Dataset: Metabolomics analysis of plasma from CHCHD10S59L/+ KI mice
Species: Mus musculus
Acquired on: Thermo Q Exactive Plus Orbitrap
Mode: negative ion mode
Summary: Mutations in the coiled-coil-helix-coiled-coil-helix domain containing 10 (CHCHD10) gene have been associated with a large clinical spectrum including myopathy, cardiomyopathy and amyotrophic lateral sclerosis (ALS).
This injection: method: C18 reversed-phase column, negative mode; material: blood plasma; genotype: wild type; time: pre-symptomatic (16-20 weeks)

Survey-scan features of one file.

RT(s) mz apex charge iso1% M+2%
776 269.213 8.3e5 1 15 -
776 337.200 1.6e5 - - -
777 294.954 2.7e5 - - -
777 556.326 5.9e5 1 29 -
777 399.276 4.8e5 1 24 -
777 421.189 8.1e5 - - -
777 520.911 5.5e5 - - -
778 178.948 2.9e5 - - -
778 508.877 2.9e5 - - -
778 114.989 2.0e5 - - -
778 176.960 1.9e5 - - -
778 416.339 1.6e5 1 39 -
778 587.319 1.5e5 - - -
778 562.316 3.7e5 1 32 -
778 483.381 2.9e5 - - -
778 115.932 2.0e5 - - -
779 131.943 8.2e5 - - -
779 321.148 6.2e5 - - -
779 588.899 3.9e5 - - -
779 355.197 2.8e5 1 24 -
779 385.260 3.5e5 1 23 -
780 175.959 4.9e5 - - -
780 557.163 1.5e5 - - -
780 246.887 1.8e5 - - -
780 422.192 1.7e5 - - -
780 311.935 1.6e5 - - -
780 489.176 2.6e5 - - -
783 656.886 2.2e5 - - -
784 446.907 1.0e6 - - -
784 452.924 9.2e5 - - -
784 514.894 7.0e5 - - -
784 606.304 6.8e5 - - -
784 582.882 5.4e5 - - -
784 325.200 2.7e5 - - -
784 644.852 1.7e5 - - -
784 674.291 2.8e5 1 36 -
784 464.879 1.5e5 - - -
784 284.224 4.1e5 1 21 -
784 146.922 1.5e5 - - -
784 114.933 6.9e5 - - -
785 607.307 2.3e5 1 32 -
786 335.221 6.8e5 1 20 -
786 403.208 2.3e5 - - -
786 102.956 6.5e5 - - -
787 146.960 6.0e5 - - -
787 396.892 3.8e5 - - -
787 260.902 1.9e5 - - -
787 365.232 1.5e5 - - -
787 372.902 2.9e5 - - -
787 421.282 1.8e5 1 28 -
787 271.228 4.9e5 1 21 -
788 650.869 2.9e5 - - -
789 184.915 3.7e5 - - -
789 561.271 3.3e5 1 44 -
790 114.933 6.8e5 - - -
790 421.258 3.3e5 1 27 -
790 97.930 1.9e5 - - -
790 337.200 2.9e5 1 25 -
790 566.337 1.9e5 - - -
791 632.319 5.4e5 1 36 -
791 700.307 2.2e5 1 41 -
791 268.869 1.8e5 - - -
791 362.942 2.8e5 - - -
791 114.933 7.3e5 - - -
791 243.197 3.6e5 1 21 -
791 283.228 1.7e5 1 25 -
791 379.922 1.6e5 - - -
792 367.247 2.3e5 1 21 -
792 193.090 2.3e5 - - -
793 526.316 8.9e5 - - -
793 398.230 6.7e5 - - -
793 114.933 7.5e5 - - -
794 531.288 1.6e5 - - -
794 453.302 1.6e5 - - -
794 146.923 1.5e5 - - -
794 333.221 6.1e5 1 21 -
794 238.932 2.3e5 - - -
794 413.292 5.2e5 1 26 -
794 198.931 4.5e5 - - -
794 527.319 2.8e5 - - -
794 401.208 2.2e5 1 20 -
794 249.964 2.1e5 - - -
795 407.281 7.8e5 1 32 -
795 443.350 4.7e5 1 31 -
795 465.214 4.1e5 1 25 -
795 457.333 3.8e5 1 35 -
795 594.304 1.6e5 - - -
795 295.228 3.2e5 1 24 -
795 249.150 2.0e5 - - -
795 342.172 4.8e5 1 23 -
796 342.873 1.9e5 - - -
796 100.932 2.6e5 - - -
796 317.952 2.0e5 - - -
797 698.390 2.6e5 1 43 -
797 146.960 6.0e5 - - -
797 401.255 1.6e5 - - -
797 712.406 6.5e5 1 32 10
797 142.928 1.5e5 - - -
798 186.113 2.2e5 - - -
798 358.261 1.7e5 - - -
798 209.085 2.0e5 - - -
798 351.204 2.3e5 - - -
799 325.170 1.8e5 - - -
799 114.989 1.7e5 - - -
799 509.241 1.7e5 - - -
799 145.050 5.9e5 - - -
799 503.340 1.8e5 1 29 -
799 167.032 2.6e5 - - -
799 657.323 2.3e5 1 28 -
799 525.320 1.8e5 - - -
799 710.390 1.7e5 1 52 -
799 351.158 1.7e5 - - -
800 115.907 3.5e5 - - -
800 680.319 3.2e5 1 50 -
800 115.932 3.1e5 - - -
800 313.112 2.0e5 - - -
800 112.973 1.8e5 - - -
800 724.307 2.5e5 - - -
801 61.987 2.7e5 - - -
801 519.252 2.2e5 1 24 35
801 554.303 5.1e5 1 26 33
801 694.290 4.4e5 1 33 -
801 567.340 3.2e5 - - -
801 590.337 3.0e5 - - -
801 637.265 1.7e5 1 42 -
801 768.295 7.6e5 1 32 -
801 656.319 7.1e5 - - -
801 505.314 2.0e5 - - -
802 622.291 1.8e5 - - -
802 437.291 6.6e5 1 26 -
802 415.271 5.0e5 1 24 -
802 836.282 3.2e5 1 40 -
802 309.244 1.9e5 - - -
802 224.129 1.5e5 - - -
802 762.279 3.4e5 - - -
802 830.266 1.8e5 - - -
802 256.156 1.6e5 - - -
802 442.257 3.1e5 - - -
803 702.313 1.6e5 - - -
803 504.310 5.9e5 - - -
803 650.278 3.4e5 - - -
803 297.244 9.5e5 1 20 -
803 636.262 3.3e5 - - -
803 365.231 2.2e5 - - -
804 115.932 2.3e5 - - -
804 530.304 2.2e5 1 30 -
804 612.262 1.7e5 - - -
804 387.157 2.3e5 - - -
804 480.310 2.4e5 - - -
805 738.278 1.8e5 - - -
806 677.310 2.4e5 - - -
806 283.228 1.5e5 - - -
807 738.422 3.3e5 - - -
807 415.297 1.7e5 1 38 -
807 327.255 8.3e5 1 20 -
807 349.236 1.9e5 1 30 -
808 545.276 9.3e5 1 31 9
808 339.216 8.1e5 1 20 -
808 423.276 3.6e5 1 28 -
808 383.292 1.8e5 1 42 -
808 407.203 2.4e5 - - -
808 497.274 2.3e5 - - -
809 452.279 3.0e5 - - -
809 295.228 1.8e5 - - -
809 421.297 5.9e5 1 28 -
809 552.332 4.1e5 1 29 -
810 279.128 1.7e5 - - -
810 529.305 2.7e5 - - -
810 114.989 1.8e5 - - -
810 199.134 1.5e5 - - -
811 485.280 5.2e5 1 27 -
811 413.292 1.7e5 1 30 -
811 337.239 2.1e5 - - -
811 132.942 2.8e5 - - -
812 297.244 4.0e5 - - -
812 398.328 2.7e5 - - -
812 612.353 2.3e5 - - -
812 118.926 4.7e5 - - -
812 299.260 2.7e5 1 26 -
812 287.223 1.8e5 - - -
813 133.923 1.7e5 - - -
813 718.857 2.0e5 - - -
814 656.380 3.1e5 1 37 -
814 451.307 2.3e5 1 30 -
814 281.143 1.9e5 - - -
814 283.228 2.6e5 - - -
814 806.265 3.6e5 - - -
815 379.235 5.2e5 - - -
815 680.250 2.7e5 - - -
815 694.265 2.6e5 1 40 -
815 610.325 7.9e5 - - -
815 323.260 2.5e5 1 22 -
815 333.229 1.8e5 - - -
815 396.312 1.8e5 - - -
816 688.263 1.6e5 - - -
816 481.313 6.5e5 1 26 -
816 613.265 4.7e5 1 32 -
816 257.212 2.5e5 - - -
816 224.185 2.2e5 - - -
817 75.007 2.9e5 - - -
